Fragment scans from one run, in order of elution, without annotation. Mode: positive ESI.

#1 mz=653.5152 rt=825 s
- 653.515 <999>
- 651.499 <289>
- 610.445 <21>
- 609.425 <35>
- 608.423 <21>
- 347.263 <22>
- 346.249 <72>
- 344.235 <48>
- 330.250 <20>
- 247.172 <34>

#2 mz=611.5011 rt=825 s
- 611.502 <566>
- 609.490 <225>
- 609.428 <432>
- 608.519 <45>
- 608.421 <999>
- 608.327 <40>
- 573.510 <35>
- 330.245 <31>
- 327.276 <34>
- 263.166 <74>

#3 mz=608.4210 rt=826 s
- 608.419 <999>
- 606.440 <61>
- 587.516 <41>
- 575.964 <31>
- 565.268 <41>
- 559.493 <27>
- 381.335 <27>
- 373.213 <39>
- 280.242 <36>
- 263.171 <37>

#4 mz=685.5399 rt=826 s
- 685.539 <999>
- 683.650 <72>
- 683.535 <126>
- 682.637 <38>
- 682.539 <35>
- 616.550 <28>
- 445.385 <27>
- 300.289 <25>
- 102.127 <31>
- 101.068 <171>

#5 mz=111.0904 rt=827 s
- 109.019 <87>
- 106.013 <169>
- 100.013 <89>
- 99.915 <35>
- 98.006 <124>
- 97.008 <999>
- 89.000 <74>
- 88.002 <331>
- 79.994 <28>
- 78.996 <28>

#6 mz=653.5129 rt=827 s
- 653.512 <999>
- 651.495 <262>
- 609.422 <45>
- 348.263 <16>
- 346.249 <51>
- 345.236 <16>
- 344.234 <35>
- 307.266 <21>
- 234.166 <15>
- 233.151 <14>

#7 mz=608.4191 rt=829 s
- 608.422 <999>
- 606.484 <54>
- 606.452 <52>
- 605.444 <65>
- 565.266 <44>
- 330.249 <152>
- 294.266 <36>
- 245.132 <47>
- 224.257 <51>
- 149.098 <35>

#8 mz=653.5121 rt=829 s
- 653.513 <999>
- 651.500 <154>
- 609.431 <50>
- 348.263 <22>
- 346.246 <50>
- 344.232 <33>
- 289.179 <22>
- 247.169 <46>
- 233.150 <29>
- 189.125 <44>

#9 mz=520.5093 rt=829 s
- 520.513 <758>
- 503.493 <49>
- 502.497 <110>
- 282.278 <166>
- 265.272 <150>
- 264.269 <999>
- 264.224 <37>
- 256.266 <54>
- 253.269 <35>
- 252.265 <126>

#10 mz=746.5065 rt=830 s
- 746.511 <902>
- 744.850 <473>
- 711.390 <130>
- 710.380 <334>
- 709.383 <999>
- 704.470 <200>
- 703.466 <206>
- 184.074 <300>
- 164.007 <215>
- 145.995 <121>

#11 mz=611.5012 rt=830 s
- 611.502 <999>
- 609.487 <222>
- 609.420 <301>
- 608.530 <51>
- 608.421 <526>
- 608.309 <35>
- 577.532 <46>
- 460.555 <38>
- 175.150 <38>
- 155.099 <39>

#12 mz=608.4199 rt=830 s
- 608.421 <999>
- 606.519 <45>
- 606.443 <60>
- 605.510 <44>
- 591.486 <39>
- 505.388 <45>
- 471.380 <44>
- 263.164 <42>
- 161.139 <39>
- 109.096 <74>

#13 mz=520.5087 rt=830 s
- 520.510 <576>
- 517.527 <50>
- 517.389 <34>
- 503.494 <41>
- 502.496 <50>
- 282.277 <177>
- 265.271 <154>
- 264.268 <999>
- 256.267 <28>
- 252.269 <81>

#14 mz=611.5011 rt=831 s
- 611.502 <999>
- 609.483 <194>
- 609.420 <171>
- 608.423 <254>
- 608.310 <37>
- 573.518 <39>
- 570.485 <42>
- 370.236 <36>
- 263.164 <66>
- 175.152 <38>

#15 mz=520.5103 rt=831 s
- 520.511 <999>
- 517.342 <37>
- 502.495 <56>
- 490.492 <53>
- 283.284 <51>
- 282.281 <196>
- 266.279 <47>
- 265.269 <96>
- 264.268 <993>
- 252.269 <84>

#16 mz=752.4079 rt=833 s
- 750.547 <101>
- 750.416 <30>
- 713.387 <40>
- 712.384 <151>
- 711.381 <557>
- 710.385 <407>
- 709.380 <999>
- 694.363 <33>
- 693.350 <60>
- 361.277 <104>

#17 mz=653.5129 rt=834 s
- 653.513 <999>
- 651.498 <70>
- 346.246 <56>
- 307.268 <19>
- 289.177 <15>
- 259.205 <12>
- 247.167 <25>
- 233.152 <13>
- 189.126 <11>
- 179.103 <10>

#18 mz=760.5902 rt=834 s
- 760.589 <195>
- 758.490 <27>
- 757.546 <64>
- 290.210 <27>
- 185.077 <68>
- 184.073 <999>
- 179.185 <28>
- 146.981 <44>
- 125.000 <26>
- 101.069 <356>

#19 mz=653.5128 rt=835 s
- 653.513 <999>
- 651.495 <38>
- 347.257 <11>
- 346.249 <50>
- 344.232 <7>
- 307.264 <12>
- 289.181 <8>
- 276.161 <9>
- 247.168 <30>
- 194.127 <10>

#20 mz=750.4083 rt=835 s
- 747.512 <144>
- 746.514 <137>
- 712.383 <172>
- 711.383 <396>
- 710.386 <455>
- 709.383 <999>
- 694.349 <63>
- 693.353 <73>
- 609.527 <55>
- 361.273 <68>

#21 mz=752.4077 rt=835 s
- 750.550 <62>
- 712.381 <159>
- 711.381 <455>
- 710.381 <380>
- 709.382 <999>
- 695.358 <52>
- 693.347 <100>
- 653.317 <39>
- 361.276 <84>
- 184.070 <71>

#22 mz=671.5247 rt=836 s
- 671.524 <999>
- 669.935 <62>
- 669.511 <409>
- 669.414 <53>
- 648.109 <76>
- 633.472 <52>
- 632.452 <86>
- 631.480 <79>
- 611.505 <69>
- 363.181 <53>

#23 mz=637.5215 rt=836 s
- 637.520 <999>
- 635.511 <216>
- 634.550 <128>
- 634.449 <184>
- 616.546 <123>
- 358.249 <91>
- 339.290 <209>
- 330.255 <390>
- 262.256 <88>
- 117.091 <91>

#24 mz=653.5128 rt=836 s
- 653.513 <999>
- 651.491 <23>
- 348.259 <14>
- 347.254 <16>
- 346.249 <56>
- 289.178 <16>
- 275.164 <12>
- 247.168 <15>
- 233.151 <15>
- 179.105 <10>

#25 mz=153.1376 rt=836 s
- 153.138 <999>
- 110.069 <118>

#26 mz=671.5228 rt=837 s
- 671.524 <999>
- 669.506 <361>
- 669.427 <108>
- 668.527 <61>
- 632.465 <85>
- 632.396 <56>
- 282.281 <55>
- 176.055 <51>
- 123.116 <56>
- 95.081 <69>

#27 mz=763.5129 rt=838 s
- 763.523 <86>
- 761.596 <117>
- 760.584 <305>
- 759.650 <30>
- 607.394 <34>
- 185.076 <91>
- 184.073 <999>
- 132.097 <41>
- 102.125 <67>
- 101.069 <581>

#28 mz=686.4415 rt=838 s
- 686.443 <999>
- 684.643 <85>
- 684.523 <170>
- 683.547 <412>
- 683.454 <70>
- 560.503 <60>
- 309.197 <61>
- 302.301 <67>
- 264.181 <67>
- 224.140 <72>

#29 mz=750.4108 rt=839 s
- 747.517 <132>
- 746.510 <116>
- 713.387 <78>
- 712.385 <186>
- 711.380 <393>
- 710.386 <500>
- 709.383 <999>
- 703.463 <61>
- 693.353 <83>
- 361.278 <75>

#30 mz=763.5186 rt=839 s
- 761.606 <171>
- 760.591 <315>
- 760.485 <41>
- 759.578 <39>
- 744.836 <65>
- 184.073 <999>
- 125.000 <57>
- 110.936 <42>
- 102.126 <96>
- 101.069 <864>

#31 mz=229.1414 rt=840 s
- 229.142 <999>
- 188.146 <81>
- 186.974 <134>
- 181.978 <195>
- 163.954 <97>
- 159.080 <81>
- 148.066 <110>
- 129.974 <77>
- 121.975 <81>
- 119.975 <171>

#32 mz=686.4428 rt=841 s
- 686.442 <999>
- 684.541 <116>
- 683.547 <260>
- 682.520 <52>
- 601.009 <40>
- 445.361 <51>
- 410.365 <50>
- 323.131 <44>
- 263.143 <56>
- 208.111 <39>

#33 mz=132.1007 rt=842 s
- 132.101 <999>
- 123.962 <50>
- 121.963 <143>
- 112.016 <59>
- 90.944 <34>
- 87.097 <152>
- 87.017 <55>
- 86.092 <437>

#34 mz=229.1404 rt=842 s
- 229.141 <999>
- 190.119 <67>
- 186.981 <134>
- 172.098 <131>
- 171.090 <67>
- 149.076 <58>
- 148.086 <55>
- 145.951 <47>

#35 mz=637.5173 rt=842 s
- 637.518 <999>
- 635.507 <386>
- 635.400 <105>
- 634.523 <111>
- 634.457 <200>
- 616.544 <133>
- 339.293 <95>
- 330.252 <271>
- 312.239 <97>
- 277.202 <93>

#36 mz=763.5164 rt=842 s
- 763.508 <54>
- 761.594 <195>
- 760.581 <252>
- 760.243 <34>
- 307.272 <35>
- 184.073 <999>
- 124.999 <34>
- 102.128 <125>
- 102.073 <42>
- 101.069 <579>

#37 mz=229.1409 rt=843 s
- 229.139 <999>
- 190.104 <117>
- 189.122 <100>
- 181.974 <230>
- 163.963 <196>
- 151.112 <106>
- 148.089 <96>
- 145.952 <137>
- 128.060 <106>
- 118.961 <127>

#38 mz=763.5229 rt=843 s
- 763.516 <124>
- 761.591 <206>
- 760.588 <322>
- 623.520 <47>
- 313.282 <46>
- 185.078 <87>
- 184.072 <999>
- 124.993 <39>
- 102.125 <71>
- 101.068 <548>

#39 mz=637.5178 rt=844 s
- 637.520 <999>
- 635.500 <350>
- 635.420 <57>
- 634.536 <60>
- 634.489 <100>
- 634.424 <76>
- 379.353 <66>
- 330.251 <125>
- 283.262 <45>
- 263.165 <50>

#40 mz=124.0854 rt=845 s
- 124.085 <999>
- 121.141 <5>
- 107.058 <8>
- 84.945 <8>
- 84.066 <12>
- 84.037 <12>

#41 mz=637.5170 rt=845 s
- 637.516 <999>
- 635.502 <213>
- 634.561 <68>
- 634.484 <110>
- 634.440 <142>
- 633.486 <46>
- 617.554 <88>
- 438.297 <70>
- 379.202 <46>
- 330.254 <173>

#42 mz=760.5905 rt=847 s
- 760.585 <422>
- 758.560 <90>
- 757.630 <35>
- 757.554 <113>
- 757.474 <25>
- 756.560 <48>
- 185.078 <55>
- 184.073 <999>
- 124.997 <24>
- 101.068 <64>

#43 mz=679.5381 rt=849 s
- 679.537 <999>
- 677.508 <187>
- 677.439 <142>
- 676.473 <130>
- 614.487 <97>
- 613.482 <222>
- 539.490 <61>
- 538.498 <70>
- 537.485 <64>
- 289.177 <58>

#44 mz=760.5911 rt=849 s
- 760.589 <314>
- 758.564 <52>
- 757.562 <187>
- 756.571 <59>
- 756.537 <61>
- 623.490 <54>
- 185.075 <56>
- 184.072 <999>
- 124.998 <59>
- 101.069 <94>

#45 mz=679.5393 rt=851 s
- 679.533 <999>
- 677.592 <62>
- 677.500 <111>
- 677.383 <56>
- 676.529 <79>
- 614.485 <68>
- 613.483 <65>
- 537.494 <103>
- 346.249 <113>
- 289.181 <65>

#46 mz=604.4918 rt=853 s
- 604.493 <999>
- 602.493 <25>
- 601.529 <26>
- 601.480 <61>
- 601.081 <26>
- 586.445 <22>
- 547.538 <22>
- 351.242 <30>
- 348.254 <39>
- 179.177 <23>

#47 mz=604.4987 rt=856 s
- 601.382 <833>
- 544.500 <889>
- 267.272 <749>
- 257.222 <833>
- 203.019 <722>
- 187.013 <777>
- 179.001 <722>
- 175.144 <999>
- 164.996 <722>
- 81.068 <666>

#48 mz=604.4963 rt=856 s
- 604.496 <999>
- 601.553 <43>
- 601.499 <44>
- 573.518 <36>
- 571.479 <51>
- 456.292 <37>
- 353.247 <47>
- 348.255 <120>
- 284.084 <34>
- 189.862 <47>

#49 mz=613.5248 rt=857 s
- 613.518 <999>
- 611.896 <59>
- 611.502 <632>
- 610.565 <74>
- 610.521 <205>
- 592.572 <141>
- 569.502 <103>
- 471.376 <136>
- 435.368 <59>
- 249.224 <64>

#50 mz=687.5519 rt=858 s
- 687.553 <999>
- 685.544 <424>
- 685.430 <58>
- 684.585 <45>
- 667.786 <32>
- 637.531 <42>
- 617.503 <82>
- 587.486 <37>
- 187.152 <34>
- 101.078 <33>

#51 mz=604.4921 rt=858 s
- 604.496 <999>
- 601.548 <59>
- 520.132 <46>
- 363.271 <46>
- 349.268 <46>
- 204.151 <59>
- 194.165 <49>
- 177.128 <44>
- 155.103 <54>
- 101.068 <82>

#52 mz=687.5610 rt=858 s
- 687.557 <999>
- 685.557 <299>
- 685.465 <52>
- 684.573 <130>
- 668.131 <45>
- 667.792 <42>
- 624.697 <37>
- 618.532 <38>
- 616.494 <43>
- 223.132 <60>

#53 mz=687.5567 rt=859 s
- 687.552 <999>
- 685.557 <225>
- 684.578 <42>
- 684.531 <37>
- 675.541 <42>
- 675.038 <35>
- 641.542 <35>
- 617.493 <52>
- 545.408 <34>
- 101.068 <63>

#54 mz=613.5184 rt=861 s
- 613.522 <999>
- 611.506 <533>
- 610.579 <39>
- 610.534 <53>
- 425.419 <25>
- 413.384 <33>
- 303.224 <30>
- 263.163 <109>
- 123.118 <28>
- 95.081 <29>

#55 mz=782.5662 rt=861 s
- 782.571 <999>
- 779.501 <63>
- 764.466 <75>
- 724.496 <63>
- 600.513 <110>
- 579.467 <63>
- 213.162 <59>
- 185.075 <64>
- 184.074 <603>
- 146.978 <190>

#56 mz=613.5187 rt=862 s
- 613.522 <999>
- 611.507 <296>
- 611.441 <21>
- 611.377 <19>
- 610.593 <28>
- 610.517 <41>
- 598.702 <22>
- 316.818 <17>
- 263.162 <75>
- 171.118 <20>

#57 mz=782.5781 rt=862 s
- 782.571 <999>
- 780.525 <203>
- 779.549 <200>
- 723.496 <194>
- 600.504 <148>
- 599.510 <166>
- 184.073 <975>
- 146.982 <536>
- 124.998 <142>
- 86.094 <148>

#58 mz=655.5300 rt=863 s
- 655.529 <999>
- 653.513 <908>
- 346.254 <21>

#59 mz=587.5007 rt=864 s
- 587.505 <999>
- 585.496 <116>
- 584.544 <36>
- 571.499 <53>
- 544.497 <38>
- 543.488 <41>
- 487.417 <36>
- 447.382 <34>
- 419.383 <45>
- 307.258 <61>

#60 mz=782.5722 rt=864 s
- 782.571 <999>
- 779.534 <153>
- 723.479 <280>
- 643.528 <115>
- 600.502 <176>
- 599.501 <286>
- 184.074 <751>
- 153.128 <121>
- 146.980 <172>
- 86.094 <115>

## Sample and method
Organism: Mus musculus
MS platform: maXis
Preparation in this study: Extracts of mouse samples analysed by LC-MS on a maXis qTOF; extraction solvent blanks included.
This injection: model: MUP-uPA; genotype: Iga knockout
Dataset: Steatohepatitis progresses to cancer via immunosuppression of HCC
